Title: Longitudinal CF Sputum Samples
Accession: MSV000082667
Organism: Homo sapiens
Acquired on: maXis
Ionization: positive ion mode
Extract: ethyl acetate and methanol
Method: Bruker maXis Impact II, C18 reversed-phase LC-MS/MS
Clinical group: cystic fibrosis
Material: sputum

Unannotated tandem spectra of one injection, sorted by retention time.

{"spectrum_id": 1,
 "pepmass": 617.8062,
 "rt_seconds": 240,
 "peak_list": [[86.097, 250], [129.102, 215], [187.070, 234], [201.124, 255], [215.139, 298], [226.154, 272], [229.153, 212], [230.078, 676], [243.132, 913], [245.078, 215], [263.143, 224], [343.159, 618], [356.216, 265], [358.160, 222], [391.233, 217], [471.151, 225], [615.348, 999], [617.802, 227]]}

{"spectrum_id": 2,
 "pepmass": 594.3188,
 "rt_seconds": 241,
 "peak_list": [[86.098, 77], [120.080, 84], [129.102, 173], [136.077, 115], [147.114, 126], [187.144, 63], [201.123, 62], [202.125, 47], [205.095, 78], [215.138, 124], [229.154, 77], [278.152, 84], [280.131, 50], [316.153, 75], [590.663, 57], [590.996, 260], [591.337, 163], [594.318, 999]]}

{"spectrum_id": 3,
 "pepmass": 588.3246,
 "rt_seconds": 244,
 "peak_list": [[120.082, 188], [159.089, 188], [199.179, 230], [215.141, 148], [227.175, 422], [229.120, 203], [229.156, 299], [231.097, 939], [245.187, 149], [302.149, 443], [342.202, 157], [343.196, 141], [344.182, 999], [356.222, 199], [455.289, 180], [456.284, 175], [457.263, 439], [458.271, 216]]}

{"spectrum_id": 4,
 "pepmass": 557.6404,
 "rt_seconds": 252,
 "peak_list": [[86.098, 535], [120.081, 999], [129.100, 373], [132.103, 325], [136.075, 341], [159.090, 223], [185.130, 207], [199.180, 228], [202.087, 233], [211.143, 271], [213.157, 235], [215.139, 518], [229.153, 751], [230.077, 265], [233.147, 550], [242.152, 243], [263.100, 230], [318.181, 216]]}

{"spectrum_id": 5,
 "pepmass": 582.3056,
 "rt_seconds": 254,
 "peak_list": [[86.097, 236], [110.071, 127], [120.079, 238], [129.104, 383], [159.091, 999], [160.091, 122], [166.087, 208], [187.084, 172], [201.123, 154], [229.153, 423], [244.164, 203], [246.121, 411], [247.144, 328], [274.119, 236], [283.140, 127], [346.208, 133], [429.206, 215], [527.206, 121]]}

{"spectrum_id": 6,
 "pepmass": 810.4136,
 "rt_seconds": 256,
 "peak_list": [[86.098, 132], [215.140, 160], [243.171, 125], [280.166, 121], [415.253, 620], [416.254, 135], [562.324, 192], [634.246, 104], [742.371, 244], [742.868, 171], [743.367, 129], [751.380, 182], [751.874, 108], [806.451, 152], [807.412, 128], [808.425, 104], [808.462, 119], [810.414, 999]]}

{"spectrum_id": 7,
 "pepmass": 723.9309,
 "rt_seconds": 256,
 "peak_list": [[86.096, 91], [187.143, 185], [215.139, 142], [229.154, 668], [230.155, 106], [316.149, 999], [317.153, 78], [401.238, 169], [425.772, 226], [426.273, 88], [429.232, 616], [430.237, 146], [509.816, 458], [510.317, 234], [510.827, 95], [597.331, 72], [721.385, 68], [723.932, 517]]}

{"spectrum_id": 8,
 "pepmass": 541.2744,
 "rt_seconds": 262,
 "peak_list": [[86.096, 267], [118.084, 180], [120.080, 999], [122.024, 151], [129.100, 218], [136.075, 307], [200.139, 167], [229.116, 170], [233.114, 287], [234.127, 157], [235.109, 255], [263.099, 619], [272.156, 194], [279.167, 306], [313.154, 293], [332.188, 156], [378.198, 163], [482.268, 152]]}

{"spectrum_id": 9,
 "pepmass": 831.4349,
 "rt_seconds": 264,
 "peak_list": [[116.068, 72], [136.075, 60], [215.140, 70], [229.157, 118], [342.236, 59], [487.229, 94], [572.321, 56], [583.293, 116], [600.316, 577], [601.322, 174], [602.321, 66], [729.389, 63], [757.403, 59], [800.425, 62], [828.462, 262], [829.103, 53], [829.465, 143], [831.432, 999]]}

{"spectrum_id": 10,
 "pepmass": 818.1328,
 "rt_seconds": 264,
 "peak_list": [[120.081, 135], [167.085, 110], [187.143, 514], [215.138, 168], [229.154, 207], [249.108, 101], [386.172, 166], [557.327, 117], [688.315, 170], [811.127, 161], [811.390, 103], [813.621, 205], [814.424, 143], [815.322, 132], [815.459, 104], [815.826, 140], [816.478, 214], [818.130, 999]]}

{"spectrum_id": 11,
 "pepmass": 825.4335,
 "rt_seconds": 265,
 "peak_list": [[136.076, 455], [215.138, 364], [229.155, 392], [342.246, 235], [401.210, 223], [447.256, 257], [487.238, 348], [557.215, 297], [583.289, 492], [600.318, 999], [775.409, 296], [819.430, 541], [822.442, 258], [823.421, 454], [823.481, 370], [823.769, 429], [823.892, 249], [825.432, 850]]}

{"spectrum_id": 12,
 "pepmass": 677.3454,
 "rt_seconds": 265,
 "peak_list": [[120.081, 999], [136.075, 499], [159.093, 426], [166.089, 227], [202.083, 486], [229.116, 482], [229.153, 594], [263.140, 252], [299.169, 235], [300.157, 228], [349.150, 337], [399.231, 329], [669.300, 254], [674.704, 271], [675.108, 245], [675.295, 466], [675.397, 526], [677.344, 683]]}

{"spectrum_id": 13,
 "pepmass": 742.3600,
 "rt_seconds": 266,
 "peak_list": [[120.080, 115], [200.139, 89], [215.136, 297], [217.118, 97], [263.141, 119], [491.735, 107], [613.311, 89], [643.315, 93], [677.664, 107], [710.345, 99], [722.940, 143], [723.540, 101], [736.911, 137], [738.890, 90], [739.356, 88], [740.413, 138], [740.442, 127], [742.363, 999]]}

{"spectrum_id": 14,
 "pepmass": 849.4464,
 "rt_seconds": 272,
 "peak_list": [[187.108, 206], [190.052, 82], [201.125, 97], [300.191, 223], [574.286, 125], [575.292, 104], [576.295, 98], [625.338, 78], [774.137, 172], [774.367, 152], [790.917, 107], [807.999, 122], [815.467, 153], [846.127, 88], [846.442, 93], [846.945, 258], [847.450, 350], [849.457, 999]]}

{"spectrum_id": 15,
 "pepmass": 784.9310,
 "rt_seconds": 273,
 "peak_list": [[186.122, 429], [214.118, 356], [227.172, 200], [279.168, 771], [280.173, 190], [313.180, 258], [314.185, 216], [426.269, 313], [554.320, 217], [589.306, 287], [589.800, 207], [645.848, 349], [646.844, 258], [702.395, 461], [702.889, 534], [783.393, 239], [783.421, 255], [784.930, 999]]}

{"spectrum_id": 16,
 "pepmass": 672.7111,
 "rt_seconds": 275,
 "peak_list": [[120.080, 323], [129.101, 229], [136.077, 205], [173.135, 165], [186.126, 201], [201.125, 220], [215.139, 177], [229.153, 160], [245.126, 353], [263.140, 159], [360.155, 541], [479.225, 247], [480.220, 220], [507.222, 243], [525.232, 401], [643.403, 155], [655.315, 190], [672.708, 999]]}

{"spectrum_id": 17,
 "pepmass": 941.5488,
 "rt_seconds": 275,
 "peak_list": [[229.156, 305], [421.212, 176], [429.246, 188], [438.248, 170], [487.236, 181], [542.240, 170], [555.297, 250], [572.316, 170], [583.296, 467], [600.316, 778], [601.320, 310], [665.374, 179], [685.417, 179], [696.371, 495], [697.383, 228], [713.401, 999], [714.404, 358], [941.556, 708]]}

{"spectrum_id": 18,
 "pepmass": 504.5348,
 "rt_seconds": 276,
 "peak_list": [[86.099, 140], [120.081, 503], [129.100, 242], [159.094, 165], [166.086, 137], [171.079, 191], [173.129, 331], [187.109, 133], [199.177, 234], [201.125, 205], [215.122, 267], [227.174, 224], [233.167, 894], [234.164, 179], [245.187, 354], [261.158, 999], [374.244, 233], [500.304, 130]]}

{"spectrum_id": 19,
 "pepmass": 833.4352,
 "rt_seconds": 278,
 "peak_list": [[86.098, 82], [120.085, 108], [215.141, 118], [229.153, 999], [230.155, 80], [342.237, 87], [606.299, 63], [719.361, 74], [729.390, 71], [790.429, 57], [830.018, 48], [830.427, 111], [830.968, 59], [831.454, 64], [831.510, 77], [831.852, 71], [831.931, 72], [833.439, 182]]}

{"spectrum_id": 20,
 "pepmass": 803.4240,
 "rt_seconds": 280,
 "peak_list": [[201.123, 253], [217.119, 155], [229.152, 256], [231.168, 132], [263.138, 999], [428.255, 137], [559.271, 133], [571.319, 114], [577.289, 149], [577.324, 132], [677.644, 117], [713.181, 132], [716.373, 135], [721.908, 123], [755.847, 147], [759.248, 127], [800.712, 119], [803.435, 246]]}

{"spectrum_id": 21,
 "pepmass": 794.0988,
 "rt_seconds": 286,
 "peak_list": [[120.080, 650], [129.101, 472], [136.077, 832], [187.106, 300], [215.138, 387], [229.151, 341], [407.736, 999], [489.266, 651], [489.781, 472], [589.298, 422], [636.330, 330], [645.347, 561], [645.849, 346], [701.882, 478], [702.379, 346], [783.921, 742], [791.455, 376], [792.418, 393]]}

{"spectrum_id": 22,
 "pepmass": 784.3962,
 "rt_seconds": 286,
 "peak_list": [[120.081, 749], [136.073, 934], [187.070, 454], [229.154, 688], [263.141, 570], [276.122, 387], [318.182, 521], [347.157, 338], [525.234, 642], [573.777, 459], [624.815, 999], [625.329, 540], [625.827, 570], [647.829, 336], [698.369, 403], [724.915, 496], [782.399, 519], [782.500, 466]]}

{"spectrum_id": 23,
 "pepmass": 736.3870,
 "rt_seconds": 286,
 "peak_list": [[120.082, 160], [136.077, 141], [166.081, 69], [183.147, 71], [203.123, 74], [215.139, 114], [216.155, 67], [229.119, 115], [229.154, 999], [230.156, 126], [231.095, 118], [300.192, 70], [301.191, 71], [376.221, 70], [649.956, 71], [688.368, 75], [728.406, 89], [733.436, 100]]}

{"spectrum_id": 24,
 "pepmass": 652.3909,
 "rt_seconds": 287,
 "peak_list": [[120.081, 999], [129.104, 449], [166.086, 734], [167.088, 312], [200.140, 356], [201.122, 401], [212.102, 426], [228.136, 242], [229.153, 842], [242.149, 238], [243.112, 296], [246.092, 216], [311.169, 225], [359.174, 595], [428.249, 611], [442.269, 356], [472.261, 487], [571.326, 436]]}

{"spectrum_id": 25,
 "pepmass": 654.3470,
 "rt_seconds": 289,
 "peak_list": [[86.097, 190], [120.082, 381], [129.105, 167], [166.086, 339], [212.102, 273], [229.155, 999], [246.092, 293], [359.172, 559], [425.241, 169], [440.288, 146], [442.268, 466], [472.258, 488], [473.256, 153], [509.277, 173], [543.332, 149], [571.328, 599], [572.325, 279], [622.356, 175]]}

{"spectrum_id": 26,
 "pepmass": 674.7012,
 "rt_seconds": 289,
 "peak_list": [[120.084, 768], [121.083, 427], [159.095, 584], [318.178, 443], [358.142, 999], [390.188, 407], [415.231, 724], [471.245, 424], [485.284, 721], [486.279, 534], [510.255, 496], [542.230, 427], [597.284, 424], [604.349, 438], [649.281, 421], [654.615, 404], [671.906, 485], [673.045, 627]]}

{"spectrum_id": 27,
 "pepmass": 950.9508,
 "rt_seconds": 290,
 "peak_list": [[229.163, 72], [333.119, 76], [363.146, 61], [364.227, 56], [434.191, 67], [615.868, 76], [707.032, 57], [750.696, 74], [844.388, 57], [859.946, 64], [860.884, 77], [862.410, 84], [898.935, 102], [941.957, 82], [946.972, 57], [947.049, 81], [948.122, 62], [950.948, 999]]}

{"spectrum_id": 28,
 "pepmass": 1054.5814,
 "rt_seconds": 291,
 "peak_list": [[348.188, 72], [413.240, 71], [419.228, 171], [420.233, 72], [490.305, 111], [518.296, 353], [519.299, 87], [537.284, 66], [631.375, 295], [632.385, 129], [647.336, 237], [760.419, 471], [761.419, 297], [810.408, 83], [923.481, 377], [924.504, 185], [925.502, 88], [1054.579, 999]]}

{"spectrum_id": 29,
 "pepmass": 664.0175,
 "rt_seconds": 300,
 "peak_list": [[86.095, 249], [101.071, 127], [104.055, 217], [155.082, 125], [156.076, 130], [172.116, 130], [173.125, 203], [217.136, 999], [229.152, 228], [245.134, 336], [418.211, 174], [533.232, 153], [542.235, 175], [572.306, 164], [646.318, 247], [647.329, 208], [658.387, 154], [664.019, 133]]}

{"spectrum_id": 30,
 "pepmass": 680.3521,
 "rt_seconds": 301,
 "peak_list": [[86.098, 989], [104.055, 506], [120.082, 999], [121.083, 899], [129.103, 933], [131.121, 572], [156.079, 621], [174.085, 506], [201.119, 694], [245.185, 739], [273.089, 562], [298.152, 621], [331.143, 531], [348.219, 527], [624.851, 579], [670.374, 819], [670.865, 749], [680.354, 759]]}

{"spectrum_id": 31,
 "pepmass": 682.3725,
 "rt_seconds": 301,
 "peak_list": [[86.096, 92], [129.101, 215], [166.086, 123], [202.081, 146], [272.173, 62], [349.148, 180], [395.239, 65], [416.215, 75], [611.369, 70], [624.834, 104], [625.291, 122], [626.288, 77], [657.356, 72], [663.369, 63], [670.398, 90], [679.355, 62], [680.346, 110], [682.372, 999]]}

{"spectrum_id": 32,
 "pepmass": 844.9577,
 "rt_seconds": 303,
 "peak_list": [[201.121, 226], [229.119, 279], [233.112, 353], [346.195, 900], [443.243, 321], [471.297, 226], [660.361, 299], [672.364, 591], [717.349, 369], [727.345, 235], [728.905, 503], [729.410, 417], [729.916, 484], [835.963, 335], [842.613, 250], [843.117, 468], [843.377, 775], [844.963, 999]]}

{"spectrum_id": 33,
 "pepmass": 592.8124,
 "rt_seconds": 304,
 "peak_list": [[86.095, 111], [110.071, 114], [120.081, 93], [136.074, 135], [172.114, 203], [173.124, 95], [203.102, 98], [217.137, 999], [219.128, 107], [240.136, 118], [245.132, 158], [246.132, 153], [266.160, 297], [344.175, 142], [429.228, 140], [445.229, 97], [588.304, 107], [592.808, 122]]}

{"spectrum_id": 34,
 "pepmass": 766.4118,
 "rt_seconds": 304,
 "peak_list": [[86.097, 53], [120.078, 51], [121.083, 45], [129.101, 40], [159.090, 40], [215.144, 39], [229.154, 37], [354.171, 41], [412.288, 39], [635.384, 39], [663.380, 81], [663.711, 61], [664.029, 43], [710.683, 38], [760.063, 38], [763.890, 45], [764.385, 37], [766.414, 999]]}

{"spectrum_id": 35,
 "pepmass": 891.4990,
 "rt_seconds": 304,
 "peak_list": [[86.095, 274], [143.117, 194], [201.086, 999], [219.098, 998], [221.076, 394], [243.135, 154], [300.150, 184], [332.184, 296], [389.200, 305], [603.334, 349], [687.397, 155], [703.393, 284], [809.482, 200], [836.967, 376], [837.244, 173], [858.504, 264], [868.160, 155], [869.486, 327]]}

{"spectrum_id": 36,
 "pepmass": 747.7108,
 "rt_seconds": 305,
 "peak_list": [[104.053, 170], [201.069, 123], [229.065, 108], [246.090, 501], [247.093, 70], [333.121, 246], [435.169, 116], [452.194, 87], [480.192, 70], [579.261, 91], [660.360, 92], [660.857, 85], [703.375, 117], [704.376, 83], [741.368, 112], [741.707, 217], [742.039, 149], [747.709, 999]]}

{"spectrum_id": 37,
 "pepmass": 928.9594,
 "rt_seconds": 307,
 "peak_list": [[101.076, 50], [229.158, 95], [230.155, 51], [287.161, 50], [288.203, 55], [373.187, 60], [417.250, 76], [564.326, 66], [652.315, 56], [760.413, 52], [836.448, 161], [872.916, 57], [890.228, 50], [920.974, 56], [926.479, 113], [926.540, 54], [926.988, 75], [928.958, 999]]}

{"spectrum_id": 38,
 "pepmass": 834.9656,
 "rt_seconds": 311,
 "peak_list": [[228.136, 168], [234.129, 233], [262.119, 177], [322.142, 546], [369.176, 151], [450.237, 716], [451.237, 176], [519.210, 142], [563.321, 789], [662.392, 576], [663.392, 233], [666.278, 162], [743.383, 145], [746.905, 203], [775.475, 287], [776.483, 179], [779.348, 214], [834.970, 999]]}

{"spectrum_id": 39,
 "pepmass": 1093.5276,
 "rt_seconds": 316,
 "peak_list": [[214.071, 20], [216.101, 30], [347.158, 50], [374.186, 22], [455.297, 21], [830.011, 26], [862.403, 33], [874.502, 20], [878.988, 21], [887.483, 26], [892.436, 37], [999.998, 20], [1048.516, 26], [1050.478, 35], [1055.800, 22], [1090.558, 24], [1090.776, 23], [1093.531, 999]]}

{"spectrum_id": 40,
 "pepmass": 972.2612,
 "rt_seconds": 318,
 "peak_list": [[86.096, 117], [136.075, 96], [166.085, 69], [253.124, 110], [302.131, 999], [303.138, 150], [316.147, 264], [399.188, 89], [403.179, 183], [484.230, 80], [490.211, 214], [672.827, 168], [775.345, 93], [794.118, 108], [817.755, 75], [847.705, 71], [847.805, 89], [930.974, 74]]}

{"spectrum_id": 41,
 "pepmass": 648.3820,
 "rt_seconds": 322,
 "peak_list": [[86.098, 129], [104.054, 123], [172.116, 192], [217.136, 779], [218.137, 102], [229.152, 999], [230.159, 139], [245.129, 217], [287.167, 90], [315.162, 100], [346.179, 94], [428.248, 84], [470.259, 179], [485.271, 148], [570.358, 97], [625.824, 116], [640.362, 100], [644.853, 104]]}

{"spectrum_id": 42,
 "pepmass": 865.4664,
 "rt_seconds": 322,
 "peak_list": [[120.079, 176], [130.085, 83], [215.142, 125], [479.738, 82], [515.769, 82], [583.713, 84], [603.529, 97], [604.538, 87], [612.997, 84], [680.896, 93], [725.396, 90], [766.680, 83], [821.771, 137], [861.152, 101], [861.644, 183], [861.897, 92], [863.706, 107], [865.470, 999]]}

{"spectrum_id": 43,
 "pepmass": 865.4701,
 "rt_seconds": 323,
 "peak_list": [[204.128, 100], [228.134, 116], [501.277, 110], [527.785, 92], [641.545, 87], [711.397, 92], [721.037, 93], [753.019, 93], [803.209, 104], [859.844, 88], [860.387, 108], [861.584, 97], [861.899, 154], [862.128, 154], [862.438, 135], [862.531, 92], [863.481, 120], [865.473, 999]]}

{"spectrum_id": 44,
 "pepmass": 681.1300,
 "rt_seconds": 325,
 "peak_list": [[118.088, 135], [120.082, 236], [129.102, 186], [136.076, 184], [166.089, 111], [199.180, 498], [213.145, 139], [229.152, 133], [230.154, 123], [249.157, 117], [258.145, 999], [263.101, 112], [343.231, 230], [371.233, 213], [516.279, 131], [573.338, 329], [589.830, 122], [678.358, 128]]}

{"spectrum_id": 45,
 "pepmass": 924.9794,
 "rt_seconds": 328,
 "peak_list": [[216.095, 18], [253.118, 65], [453.237, 18], [475.227, 23], [777.365, 21], [777.916, 26], [778.929, 33], [787.429, 19], [816.426, 27], [865.480, 28], [868.456, 28], [868.965, 31], [869.479, 27], [913.485, 73], [913.993, 21], [922.011, 999], [923.015, 209], [924.977, 116]]}

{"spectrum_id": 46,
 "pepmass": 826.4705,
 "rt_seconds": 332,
 "peak_list": [[234.124, 225], [262.117, 180], [306.145, 296], [307.147, 102], [390.173, 194], [434.242, 821], [435.246, 133], [519.224, 192], [547.327, 599], [548.327, 147], [646.393, 331], [666.284, 140], [738.917, 112], [759.477, 340], [760.481, 97], [767.928, 99], [779.370, 196], [826.469, 999]]}

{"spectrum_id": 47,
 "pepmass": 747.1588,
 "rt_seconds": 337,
 "peak_list": [[86.098, 184], [136.077, 137], [145.061, 96], [165.053, 208], [182.079, 999], [184.073, 447], [258.146, 318], [265.114, 89], [283.129, 873], [284.136, 143], [371.227, 218], [494.276, 74], [605.556, 212], [606.564, 81], [651.848, 99], [719.718, 71], [738.413, 81], [743.670, 73]]}

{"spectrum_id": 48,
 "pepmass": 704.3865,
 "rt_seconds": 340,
 "peak_list": [[120.080, 252], [184.074, 850], [217.136, 227], [274.282, 107], [339.286, 805], [340.285, 99], [364.263, 179], [409.157, 107], [466.277, 230], [466.772, 186], [497.251, 96], [534.305, 110], [561.527, 236], [562.524, 121], [563.544, 95], [602.697, 119], [616.322, 104], [704.386, 999]]}

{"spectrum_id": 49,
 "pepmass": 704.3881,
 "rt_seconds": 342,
 "peak_list": [[184.074, 999], [184.115, 87], [217.135, 170], [339.289, 506], [340.290, 178], [341.298, 71], [430.264, 74], [466.276, 226], [466.785, 74], [561.522, 85], [562.516, 80], [563.533, 71], [579.822, 74], [672.515, 75], [699.385, 98], [701.383, 69], [702.776, 105], [704.380, 781]]}

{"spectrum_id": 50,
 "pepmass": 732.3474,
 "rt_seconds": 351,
 "peak_list": [[86.097, 479], [104.053, 284], [136.076, 224], [160.078, 173], [184.072, 272], [269.111, 302], [339.285, 385], [342.196, 194], [379.694, 183], [425.212, 180], [475.216, 179], [512.242, 659], [604.270, 212], [604.773, 324], [605.270, 413], [659.315, 999], [660.320, 330], [661.306, 191]]}

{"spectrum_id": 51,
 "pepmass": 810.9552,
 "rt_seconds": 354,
 "peak_list": [[86.097, 105], [184.074, 999], [185.079, 120], [187.092, 112], [187.141, 109], [204.096, 107], [207.997, 341], [221.131, 105], [339.294, 163], [503.263, 119], [589.984, 105], [606.349, 114], [628.530, 112], [630.603, 108], [677.405, 135], [799.752, 99], [803.444, 99], [808.580, 135]]}

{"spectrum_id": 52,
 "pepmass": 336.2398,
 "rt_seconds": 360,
 "peak_list": [[84.083, 126], [106.047, 79], [129.103, 999], [130.103, 114], [169.098, 64], [186.124, 156], [187.127, 94], [197.166, 91], [203.128, 55], [207.156, 82], [211.207, 68], [219.131, 100], [225.142, 92], [243.146, 159], [281.201, 138], [298.276, 69], [299.207, 96], [334.294, 77]]}

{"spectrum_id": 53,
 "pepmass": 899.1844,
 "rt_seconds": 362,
 "peak_list": [[229.154, 999], [230.170, 83], [321.146, 90], [427.228, 110], [495.053, 82], [499.294, 107], [585.332, 82], [586.336, 87], [640.351, 107], [691.873, 126], [692.394, 121], [698.408, 105], [749.518, 81], [852.450, 80], [856.179, 95], [868.548, 93], [894.853, 87], [897.520, 83]]}

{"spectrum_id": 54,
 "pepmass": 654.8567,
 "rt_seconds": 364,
 "peak_list": [[101.070, 440], [120.080, 709], [138.056, 151], [165.100, 183], [187.146, 999], [215.140, 475], [242.150, 284], [277.137, 256], [284.125, 164], [343.196, 430], [344.196, 214], [447.186, 182], [462.245, 238], [554.302, 190], [560.275, 155], [575.331, 408], [597.070, 159], [647.741, 155]]}

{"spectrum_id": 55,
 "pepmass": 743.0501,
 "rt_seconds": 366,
 "peak_list": [[86.096, 154], [136.077, 119], [167.069, 71], [184.072, 989], [219.110, 140], [329.160, 177], [331.205, 118], [415.207, 199], [416.215, 161], [437.190, 999], [438.195, 366], [453.173, 80], [484.293, 77], [511.664, 69], [547.825, 71], [603.532, 287], [605.551, 337], [635.406, 81]]}

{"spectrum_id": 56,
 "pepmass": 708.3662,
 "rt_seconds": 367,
 "peak_list": [[153.069, 144], [184.075, 637], [195.025, 162], [201.122, 226], [219.133, 596], [223.018, 344], [268.226, 345], [270.141, 301], [324.066, 215], [337.250, 284], [420.284, 216], [437.195, 999], [438.192, 222], [438.299, 220], [441.143, 224], [490.239, 169], [492.237, 169], [708.368, 225]]}

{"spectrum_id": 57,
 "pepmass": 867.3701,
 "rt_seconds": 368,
 "peak_list": [[86.095, 18], [109.104, 12], [259.114, 17], [309.244, 13], [415.214, 22], [437.195, 62], [438.202, 10], [452.244, 14], [453.166, 999], [454.169, 216], [455.167, 129], [595.837, 12], [603.532, 17], [604.535, 16], [605.543, 43], [607.557, 10]]}

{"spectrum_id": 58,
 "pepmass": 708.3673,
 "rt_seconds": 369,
 "peak_list": [[120.079, 70], [136.073, 61], [184.074, 594], [185.073, 55], [219.136, 93], [240.230, 73], [253.140, 53], [268.226, 76], [269.232, 74], [270.143, 79], [271.146, 60], [291.117, 54], [295.155, 88], [346.297, 56], [437.189, 999], [438.196, 197], [438.292, 118], [673.323, 57]]}

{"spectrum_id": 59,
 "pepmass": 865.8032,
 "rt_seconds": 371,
 "peak_list": [[202.080, 32], [259.102, 67], [344.194, 42], [356.188, 29], [372.192, 46], [415.210, 117], [416.213, 32], [432.236, 26], [437.195, 115], [452.248, 37], [453.165, 999], [454.172, 209], [455.175, 70], [603.529, 126], [604.547, 44], [605.544, 111], [615.297, 32], [848.862, 25]]}

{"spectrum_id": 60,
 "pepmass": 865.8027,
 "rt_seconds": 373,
 "peak_list": [[202.080, 166], [259.101, 125], [311.255, 267], [341.306, 96], [437.185, 215], [452.281, 390], [453.167, 421], [454.165, 98], [462.756, 140], [601.521, 204], [603.532, 999], [604.545, 265], [605.547, 599], [606.550, 180], [684.373, 104], [714.771, 109], [727.639, 111], [865.803, 169]]}
